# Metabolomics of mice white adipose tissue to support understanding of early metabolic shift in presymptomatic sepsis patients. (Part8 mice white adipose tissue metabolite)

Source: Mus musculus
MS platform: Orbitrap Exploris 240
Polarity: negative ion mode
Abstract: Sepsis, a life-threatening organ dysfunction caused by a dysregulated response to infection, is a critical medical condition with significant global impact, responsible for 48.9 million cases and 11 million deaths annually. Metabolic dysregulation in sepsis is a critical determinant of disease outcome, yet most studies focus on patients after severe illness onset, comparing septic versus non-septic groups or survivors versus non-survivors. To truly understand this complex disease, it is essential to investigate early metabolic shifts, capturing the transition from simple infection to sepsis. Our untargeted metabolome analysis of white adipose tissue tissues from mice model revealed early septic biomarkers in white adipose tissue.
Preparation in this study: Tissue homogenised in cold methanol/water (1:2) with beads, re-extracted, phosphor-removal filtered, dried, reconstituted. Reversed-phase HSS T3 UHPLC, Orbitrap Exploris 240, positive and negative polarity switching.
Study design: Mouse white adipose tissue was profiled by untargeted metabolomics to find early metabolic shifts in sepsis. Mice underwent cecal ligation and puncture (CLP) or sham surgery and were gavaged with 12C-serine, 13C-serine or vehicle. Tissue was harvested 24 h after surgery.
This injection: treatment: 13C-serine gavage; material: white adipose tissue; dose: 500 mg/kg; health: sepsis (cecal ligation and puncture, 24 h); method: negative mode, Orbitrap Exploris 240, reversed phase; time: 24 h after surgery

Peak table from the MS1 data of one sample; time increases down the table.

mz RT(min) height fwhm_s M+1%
449.976 7.82 6.4e4 3 -
355.029 7.84 3.3e5 3 -
370.003 7.84 2.9e5 3 -
484.915 7.84 2.8e5 3 -
427.989 7.84 2.5e5 3 -
377.946 7.84 2.1e5 3 -
400.972 7.84 2.0e5 3 -
386.931 7.84 1.9e5 3 -
239.060 7.84 1.8e5 3 -
321.982 7.84 1.5e5 3 -
433.964 7.84 1.3e5 3 -
328.956 7.84 1.3e5 3 -
223.028 7.84 1.2e5 3 -
417.961 7.84 1.1e5 3 -
388.928 7.84 1.1e5 3 -
102.934 7.84 7.8e4 15 -
384.935 7.84 5.4e4 57 -
171.947 7.85 5.0e4 18 -
690.750 7.85 4.9e4 19 -
229.145 7.86 1.1e5 3 -
172.894 7.88 5.0e4 7 -
315.181 7.90 1.0e5 3 -
503.989 7.90 1.0e5 8 42
488.238 7.91 1.8e5 3 -
459.981 7.91 1.5e5 3 -
411.881 7.91 6.3e4 74 -
439.888 7.91 6.2e4 71 -
449.952 7.91 5.2e4 3 -
433.920 7.92 1.7e5 4 -
542.822 7.92 9.9e4 78 -
435.917 7.92 9.7e4 3 -
299.027 7.92 8.5e4 3 -
223.900 7.92 7.3e4 7 -
341.179 7.92 4.6e4 3 -
328.904 7.94 8.6e4 79 -
617.768 7.94 4.4e4 13 -
540.822 7.95 2.3e5 81 -
686.752 7.95 9.7e4 65 -
610.810 7.95 5.7e4 28 -
598.854 7.95 5.0e4 30 -
